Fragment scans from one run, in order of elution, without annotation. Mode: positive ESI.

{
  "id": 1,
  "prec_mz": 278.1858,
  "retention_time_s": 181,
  "peak_list": [[234.9520, 100], [252.9644, 37], [216.9419, 20], [235.9506, 14], [198.9299, 11], [253.9622, 9], [199.9295, 6], [236.9514, 5], [230.9388, 4], [81.0708, 4], [202.1056, 4], [206.9805, 3], [234.9078, 3], [213.9217, 3]]
}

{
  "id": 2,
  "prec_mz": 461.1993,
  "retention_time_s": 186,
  "peak_list": [[461.1989, 100], [459.1881, 21], [428.8400, 3], [368.8832, 3]]
}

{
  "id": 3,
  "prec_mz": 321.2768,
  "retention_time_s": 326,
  "peak_list": [[209.1505, 100], [232.9352, 23], [210.1528, 14], [321.2784, 13], [290.8963, 12], [127.0719, 8], [292.9117, 7], [298.9061, 6], [233.9340, 6], [241.9391, 6], [230.9300, 6], [270.9196, 6], [291.9023, 6], [299.9017, 6]]
}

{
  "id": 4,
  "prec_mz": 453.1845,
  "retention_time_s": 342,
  "peak_list": [[453.1840, 100], [119.0858, 12], [319.0860, 10], [133.0662, 5], [227.0410, 4]]
}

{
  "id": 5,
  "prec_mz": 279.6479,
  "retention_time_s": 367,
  "peak_list": [[136.9314, 100], [184.0737, 79], [124.9997, 74], [154.9417, 60], [172.9523, 55], [190.9619, 48], [104.1064, 40], [240.0997, 31], [198.9701, 27], [228.9799, 25], [112.9909, 24], [86.0979, 21], [118.9201, 21], [192.9582, 17]]
}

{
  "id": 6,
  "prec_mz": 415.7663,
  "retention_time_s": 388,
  "peak_list": [[184.0729, 100], [335.1920, 77], [353.2015, 60], [413.2245, 37], [130.9983, 28], [331.2130, 21], [104.1045, 19], [112.9896, 16], [336.1947, 16], [228.9787, 15], [329.9030, 15], [268.1501, 15], [240.1038, 14], [370.8825, 13]]
}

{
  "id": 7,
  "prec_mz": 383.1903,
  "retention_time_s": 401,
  "peak_list": [[365.1802, 100], [383.1890, 54], [366.1809, 26], [227.0594, 17], [209.0474, 13], [275.0998, 9], [291.0936, 8], [98.9732, 8], [367.1771, 7], [228.0607, 7], [223.0689, 6], [184.0690, 6], [97.9678, 6], [205.0416, 6]]
}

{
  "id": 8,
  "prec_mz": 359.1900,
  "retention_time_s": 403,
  "peak_list": [[341.1804, 100], [359.1888, 98], [342.1826, 13], [236.0722, 9], [146.9959, 7], [201.0419, 7], [247.0651, 7], [265.0753, 6], [254.0829, 6], [110.9757, 6], [241.0754, 6], [128.9842, 5], [148.0033, 5], [129.9949, 5]]
}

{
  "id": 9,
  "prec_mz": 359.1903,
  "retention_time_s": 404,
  "peak_list": [[359.1901, 100], [341.1804, 89], [342.1821, 19], [335.0059, 11], [201.0467, 11], [136.9325, 10], [265.0691, 10], [211.0280, 9], [154.9405, 9], [183.0313, 8], [241.0738, 8], [254.0796, 8], [190.9649, 7], [146.9963, 7]]
}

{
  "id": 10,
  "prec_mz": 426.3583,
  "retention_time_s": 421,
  "peak_list": [[426.3583, 100], [85.0283, 77], [324.3274, 43], [184.0723, 25], [371.2115, 8], [144.0995, 7], [367.2834, 7], [86.0974, 7], [247.2415, 6], [353.2031, 6], [299.6794, 6], [220.9379, 5], [154.9418, 5]]
}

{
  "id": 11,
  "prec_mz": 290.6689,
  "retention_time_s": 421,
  "peak_list": [[184.0728, 100], [104.1069, 67], [216.9805, 44], [180.9582, 39], [149.0114, 35], [190.9622, 35], [198.9682, 29], [228.9779, 29], [131.0031, 26], [210.9675, 26], [172.9535, 25], [112.9908, 24], [154.9436, 22], [125.0029, 17]]
}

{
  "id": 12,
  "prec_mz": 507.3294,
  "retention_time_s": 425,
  "peak_list": [[507.3281, 100], [461.2642, 35], [367.3229, 14], [462.2665, 13], [341.3047, 11], [184.0736, 5], [443.2533, 5], [342.3103, 4], [195.0035, 4], [120.9680, 3], [368.3289, 3], [505.3090, 3], [444.2574, 2], [504.3022, 2]]
}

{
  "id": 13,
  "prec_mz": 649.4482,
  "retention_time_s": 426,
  "peak_list": [[649.4510, 100], [184.0740, 37], [185.0765, 3], [646.4095, 2], [509.3801, 1], [104.1082, 1]]
}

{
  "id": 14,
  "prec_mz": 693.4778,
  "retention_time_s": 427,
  "peak_list": [[693.4766, 100], [184.0739, 77], [341.3073, 4], [185.0766, 4]]
}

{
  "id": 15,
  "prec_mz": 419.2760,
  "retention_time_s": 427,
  "peak_list": [[419.2771, 100], [297.2809, 16], [184.0753, 9], [296.2388, 5]]
}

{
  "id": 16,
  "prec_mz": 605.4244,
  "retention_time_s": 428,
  "peak_list": [[605.4247, 100], [184.0746, 14], [104.1069, 5], [341.3062, 3], [506.2931, 3], [342.3076, 3], [562.3163, 2], [477.2333, 2], [495.2475, 2], [465.3580, 1], [428.8533, 1], [343.3044, 1], [534.2586, 1], [563.3133, 1]]
}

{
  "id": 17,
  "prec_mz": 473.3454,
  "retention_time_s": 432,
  "peak_list": [[473.3459, 100], [387.2177, 12], [369.2115, 3], [184.0723, 3]]
}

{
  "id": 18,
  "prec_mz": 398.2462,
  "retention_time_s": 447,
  "peak_list": [[398.2461, 100], [339.2198, 12], [337.2032, 9], [311.2968, 7], [331.2094, 6], [184.0748, 5], [319.1980, 4]]
}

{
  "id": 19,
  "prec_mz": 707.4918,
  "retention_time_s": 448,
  "peak_list": [[707.4925, 100], [184.0733, 51], [311.2979, 5], [185.0777, 4], [504.2652, 4], [521.3969, 2]]
}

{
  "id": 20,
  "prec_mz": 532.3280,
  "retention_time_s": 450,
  "peak_list": [[311.2952, 100], [532.3296, 33], [312.2969, 20], [102.0921, 18], [408.3483, 6], [146.9711, 4], [313.3013, 4], [142.0848, 3]]
}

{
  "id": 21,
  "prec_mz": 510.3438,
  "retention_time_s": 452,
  "peak_list": [[311.2955, 100], [312.2961, 22], [337.2063, 21], [133.0851, 6], [319.1927, 5], [510.3439, 5], [355.2112, 4], [311.2371, 3], [244.0844, 3], [461.2161, 3]]
}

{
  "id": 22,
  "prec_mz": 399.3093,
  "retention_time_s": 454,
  "peak_list": [[399.3090, 100], [145.1025, 2], [351.2704, 2], [339.2231, 1], [379.3011, 1], [175.0191, 1], [337.2042, 1], [318.1832, 1], [143.0862, 1], [317.1829, 1], [95.0829, 1], [352.2773, 1], [335.1897, 1], [163.0179, 1]]
}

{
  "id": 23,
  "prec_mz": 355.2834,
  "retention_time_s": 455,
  "peak_list": [[355.2827, 100], [335.1892, 26], [317.1794, 10], [95.0851, 5], [336.1979, 4], [109.1022, 3], [86.0976, 3], [303.1864, 3], [149.0135, 3]]
}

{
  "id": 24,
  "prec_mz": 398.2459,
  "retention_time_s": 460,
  "peak_list": [[398.2465, 100], [337.2036, 33], [311.2917, 24], [339.2215, 21], [357.2335, 17], [303.1841, 15], [184.0761, 13], [304.1827, 9], [189.0448, 9], [317.1775, 9], [86.0969, 9]]
}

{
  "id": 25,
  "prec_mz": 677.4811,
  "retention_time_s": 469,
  "peak_list": [[677.4813, 100], [184.0731, 67], [185.0764, 4], [124.9987, 2]]
}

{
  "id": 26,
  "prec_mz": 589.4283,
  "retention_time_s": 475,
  "peak_list": [[589.4291, 100], [478.3356, 5], [519.2610, 4], [311.2939, 3], [184.0735, 3], [411.1996, 2], [587.3441, 2]]
}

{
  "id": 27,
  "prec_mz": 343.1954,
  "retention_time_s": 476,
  "peak_list": [[343.1946, 100], [201.0430, 6], [211.0686, 6], [123.0142, 4], [189.0411, 4], [111.9846, 3], [165.0059, 3], [141.0258, 3], [146.9962, 3], [228.0681, 3], [202.0529, 3], [229.0732, 2], [128.9852, 2], [263.0963, 2]]
}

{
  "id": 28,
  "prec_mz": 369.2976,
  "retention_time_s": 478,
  "peak_list": [[369.2980, 100], [311.2940, 26], [341.1945, 5], [312.2862, 4], [339.2082, 4], [367.1965, 4]]
}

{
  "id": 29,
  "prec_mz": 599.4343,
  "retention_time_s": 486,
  "peak_list": [[337.2050, 100], [338.2100, 20], [355.2155, 16], [319.1957, 15], [320.1968, 4], [356.2171, 3]]
}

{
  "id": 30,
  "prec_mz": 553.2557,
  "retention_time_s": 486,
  "peak_list": [[553.2584, 100], [337.2051, 13], [504.3452, 8], [478.3398, 6], [551.3575, 6], [419.1812, 5], [357.2268, 4], [550.6292, 4], [363.2166, 4], [413.3195, 3]]
}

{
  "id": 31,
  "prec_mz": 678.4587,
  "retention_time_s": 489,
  "peak_list": [[184.0731, 100], [678.4555, 96], [495.4018, 8], [337.2054, 7], [185.0759, 7], [535.3973, 5], [496.4104, 4], [355.2159, 4]]
}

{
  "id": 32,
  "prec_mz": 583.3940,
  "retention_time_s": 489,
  "peak_list": [[583.3940, 100], [464.4750, 3], [580.3609, 3]]
}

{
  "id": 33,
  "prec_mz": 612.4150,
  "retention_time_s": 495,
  "peak_list": [[612.4147, 100], [612.2900, 2], [612.8052, 2], [611.3936, 2]]
}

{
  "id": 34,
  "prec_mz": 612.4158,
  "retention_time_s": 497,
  "peak_list": [[612.4162, 100], [609.4036, 2], [184.0733, 1]]
}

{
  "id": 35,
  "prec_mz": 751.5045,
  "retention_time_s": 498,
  "peak_list": [[751.5029, 100], [567.4042, 28], [184.0744, 28], [691.3970, 20], [568.4105, 9], [146.9823, 8], [692.4014, 7], [569.4119, 7], [693.4096, 7], [613.4492, 4], [748.4901, 4], [687.4764, 4], [749.4772, 4], [697.4736, 4]]
}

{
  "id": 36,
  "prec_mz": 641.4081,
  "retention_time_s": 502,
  "peak_list": [[641.4080, 100], [283.2632, 69], [255.2333, 23], [311.2954, 21], [639.3922, 17], [284.2667, 15], [256.2327, 4], [312.2998, 2]]
}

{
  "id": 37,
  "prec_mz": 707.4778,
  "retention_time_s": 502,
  "peak_list": [[707.4786, 100], [184.0729, 54], [365.3023, 24], [704.4744, 9], [705.4944, 9], [366.3090, 8], [525.4251, 7], [185.0764, 6], [367.2814, 5], [704.4410, 5], [146.9784, 4], [705.3815, 4], [641.4087, 4], [301.2116, 4]]
}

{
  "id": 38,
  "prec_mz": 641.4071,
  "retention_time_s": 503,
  "peak_list": [[641.4094, 100], [283.2639, 64], [255.2314, 23], [311.2958, 19], [639.3951, 17], [284.2671, 12], [312.2978, 4], [256.2339, 2]]
}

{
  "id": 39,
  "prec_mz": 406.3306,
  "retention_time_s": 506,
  "peak_list": [[339.2213, 100], [357.2339, 36], [340.2234, 19], [321.2101, 10], [360.3229, 9], [358.2362, 7], [339.1771, 6], [406.3334, 4], [250.1811, 4], [184.0753, 4]]
}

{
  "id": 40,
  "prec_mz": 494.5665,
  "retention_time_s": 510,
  "peak_list": [[494.5666, 100], [158.9662, 4], [184.0735, 4], [441.2190, 4]]
}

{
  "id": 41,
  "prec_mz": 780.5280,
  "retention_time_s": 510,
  "peak_list": [[184.0737, 100], [780.5247, 64], [723.4917, 13], [599.5048, 11], [146.9831, 10], [721.4753, 8], [597.4847, 6], [575.4962, 4], [778.4901, 4], [577.5229, 4], [724.4888, 4], [598.4958, 3]]
}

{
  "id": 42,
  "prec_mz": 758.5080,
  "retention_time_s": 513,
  "peak_list": [[184.0736, 100], [758.5108, 15], [185.0773, 5]]
}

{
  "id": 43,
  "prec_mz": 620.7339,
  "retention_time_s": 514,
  "peak_list": [[540.0056, 100], [558.0161, 38], [477.9898, 36], [475.9935, 19], [393.9688, 16], [455.9856, 14], [620.7404, 12], [413.9751, 10], [415.9726, 9], [541.0067, 9], [331.9533, 8], [351.9598, 5], [395.9680, 5], [353.9566, 5]]
}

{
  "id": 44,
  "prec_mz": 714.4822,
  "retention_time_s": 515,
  "peak_list": [[714.4838, 100], [184.0738, 10], [280.1917, 5]]
}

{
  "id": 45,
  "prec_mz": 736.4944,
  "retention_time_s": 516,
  "peak_list": [[184.0741, 100], [736.4966, 79], [734.5641, 10], [185.0785, 8], [158.9936, 3], [733.5607, 3]]
}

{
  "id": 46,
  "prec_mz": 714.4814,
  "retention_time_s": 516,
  "peak_list": [[714.4817, 100], [184.0736, 17], [711.4642, 4]]
}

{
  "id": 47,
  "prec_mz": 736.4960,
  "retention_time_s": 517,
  "peak_list": [[184.0735, 100], [736.4955, 47], [185.0779, 7], [734.5644, 6], [124.9992, 5]]
}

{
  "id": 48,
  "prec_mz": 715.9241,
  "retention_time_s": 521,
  "peak_list": [[264.2695, 100], [204.0868, 80], [186.0760, 58], [184.0742, 53], [126.0537, 39], [144.0662, 38], [520.5111, 26], [138.0548, 26], [265.2694, 23], [521.5159, 18], [282.2794, 15], [168.0665, 15], [502.4981, 8], [522.5188, 7]]
}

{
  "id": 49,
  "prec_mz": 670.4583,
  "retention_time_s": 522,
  "peak_list": [[670.4572, 100], [280.1915, 3], [184.0729, 3], [283.2668, 2], [284.2694, 2], [505.3346, 1], [668.6166, 1]]
}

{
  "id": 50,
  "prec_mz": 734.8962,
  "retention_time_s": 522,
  "peak_list": [[184.0734, 100], [734.8956, 24], [204.0871, 10], [733.1446, 10], [279.0386, 9], [450.7837, 8], [264.2672, 7], [732.8090, 7], [186.0758, 7], [185.0774, 6], [466.1345, 6], [126.0524, 6], [138.0544, 5], [654.3715, 4]]
}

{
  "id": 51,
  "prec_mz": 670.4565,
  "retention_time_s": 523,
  "peak_list": [[670.4553, 100], [280.1885, 3], [283.2647, 2], [184.0736, 2], [311.2944, 2], [447.2896, 1], [668.6008, 1], [451.2450, 1], [117.0916, 1]]
}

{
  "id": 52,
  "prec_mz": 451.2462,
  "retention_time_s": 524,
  "peak_list": [[451.2466, 100], [198.9635, 10], [184.0704, 4]]
}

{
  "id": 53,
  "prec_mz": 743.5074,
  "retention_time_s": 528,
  "peak_list": [[743.5043, 100], [184.0734, 53], [95.0858, 4], [601.4888, 3], [126.0531, 3]]
}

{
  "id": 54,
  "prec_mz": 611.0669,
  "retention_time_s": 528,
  "peak_list": [[611.0685, 100], [255.2306, 7]]
}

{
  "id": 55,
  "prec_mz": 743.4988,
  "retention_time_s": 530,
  "peak_list": [[743.5020, 100], [184.0721, 81], [741.5348, 4], [603.5396, 4]]
}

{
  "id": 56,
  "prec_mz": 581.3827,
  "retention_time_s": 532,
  "peak_list": [[581.3816, 100], [226.9545, 7], [308.9071, 6], [330.8898, 6], [579.3653, 6], [184.0706, 6], [331.8816, 6]]
}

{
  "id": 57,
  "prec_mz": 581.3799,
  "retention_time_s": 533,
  "peak_list": [[581.3818, 100], [240.9184, 8], [330.8799, 7], [382.8306, 7], [348.9004, 6], [184.0708, 5], [400.8309, 5]]
}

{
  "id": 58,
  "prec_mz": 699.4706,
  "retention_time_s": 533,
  "peak_list": [[699.4767, 100], [226.9512, 10], [184.0727, 9], [280.1882, 8], [264.2691, 5], [674.4343, 4], [674.1022, 3], [339.2871, 3], [697.4222, 3], [135.1136, 3], [313.2725, 3]]
}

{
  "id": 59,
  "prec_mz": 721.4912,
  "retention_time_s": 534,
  "peak_list": [[721.4862, 100], [184.0727, 37], [686.4496, 8], [686.9577, 8], [719.4458, 5], [226.9546, 5], [302.1697, 4]]
}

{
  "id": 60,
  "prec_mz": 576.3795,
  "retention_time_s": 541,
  "peak_list": [[576.3823, 100], [537.3115, 61], [538.3233, 15], [507.3674, 12], [573.4589, 7], [574.4374, 7], [537.2606, 7], [573.3989, 6], [539.3216, 6]]
}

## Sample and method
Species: Mus musculus
MS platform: impact
Preparation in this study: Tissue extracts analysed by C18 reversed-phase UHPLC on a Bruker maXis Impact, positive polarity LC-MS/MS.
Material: uterus
Method: C18 RP-UHPLC positive maXis Impact
